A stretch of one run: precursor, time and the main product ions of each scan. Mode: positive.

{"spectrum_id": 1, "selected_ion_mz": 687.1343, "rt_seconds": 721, "mz": [616.4926, 617.5004, 685.3793, 685.4396, 687.1371], "intensity": [58, 51, 64, 366, 1000]}

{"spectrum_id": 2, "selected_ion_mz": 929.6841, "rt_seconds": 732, "mz": [335.2208, 336.2232, 595.4725, 651.4632, 652.4637, 653.4703, 927.6661, 929.6859], "intensity": [80, 21, 7, 82, 36, 9, 18, 1000]}

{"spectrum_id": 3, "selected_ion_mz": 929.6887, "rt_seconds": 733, "mz": [335.2215, 336.2270, 595.4760, 651.4629, 652.4684, 653.4633, 929.6863], "intensity": [83, 14, 6, 74, 43, 6, 1000]}

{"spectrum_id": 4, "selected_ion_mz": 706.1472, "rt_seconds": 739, "mz": [561.4847, 562.4976, 641.5188, 706.1486], "intensity": [82, 98, 45, 1000]}

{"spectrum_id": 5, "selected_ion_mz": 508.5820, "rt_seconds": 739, "mz": [492.5489, 508.5831], "intensity": [77, 1000]}

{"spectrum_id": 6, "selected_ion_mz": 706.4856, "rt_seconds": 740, "mz": [562.4918, 706.4835], "intensity": [53, 1000]}

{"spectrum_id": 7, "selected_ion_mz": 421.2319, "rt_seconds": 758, "mz": [146.9863, 421.2309], "intensity": [491, 1000]}

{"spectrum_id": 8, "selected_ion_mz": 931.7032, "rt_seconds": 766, "mz": [335.2192, 351.2583, 651.4634, 652.4604, 653.3730, 653.4698, 654.4885, 929.6795, 931.7009], "intensity": [86, 13, 40, 16, 11, 35, 20, 11, 1000]}

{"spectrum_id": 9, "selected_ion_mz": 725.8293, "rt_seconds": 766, "mz": [120.9682, 681.4496, 725.8308], "intensity": [50, 51, 1000]}

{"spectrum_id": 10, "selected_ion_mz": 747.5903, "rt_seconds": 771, "mz": [148.9967, 351.2148, 352.2129, 618.4598, 744.1620, 744.4904, 744.8345, 745.1684, 745.4929, 747.5916], "intensity": [47, 680, 105, 51, 132, 173, 113, 61, 53, 1000]}

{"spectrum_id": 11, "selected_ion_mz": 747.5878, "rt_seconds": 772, "mz": [149.0003, 351.2147, 352.2198, 618.4655, 725.8344, 744.1594, 744.4852, 744.8326, 745.1626, 745.5010, 745.8266, 747.5893], "intensity": [27, 711, 178, 71, 28, 110, 187, 126, 70, 74, 36, 1000]}

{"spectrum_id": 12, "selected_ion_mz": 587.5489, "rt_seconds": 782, "mz": [586.5208, 587.5495], "intensity": [12, 1000]}

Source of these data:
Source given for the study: food metagenome
Instrument: maXis
Setting: solid material, frozen
Food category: food_source_plant
Material: Beans_dry_cooked_NS_as_to_type_and_as_to_fat_added_in_cooking
Extract: ethanol-water (19:1)
Method: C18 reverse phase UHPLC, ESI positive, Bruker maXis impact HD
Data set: GFOP - Food - Beverage - Data set 1
Keywords: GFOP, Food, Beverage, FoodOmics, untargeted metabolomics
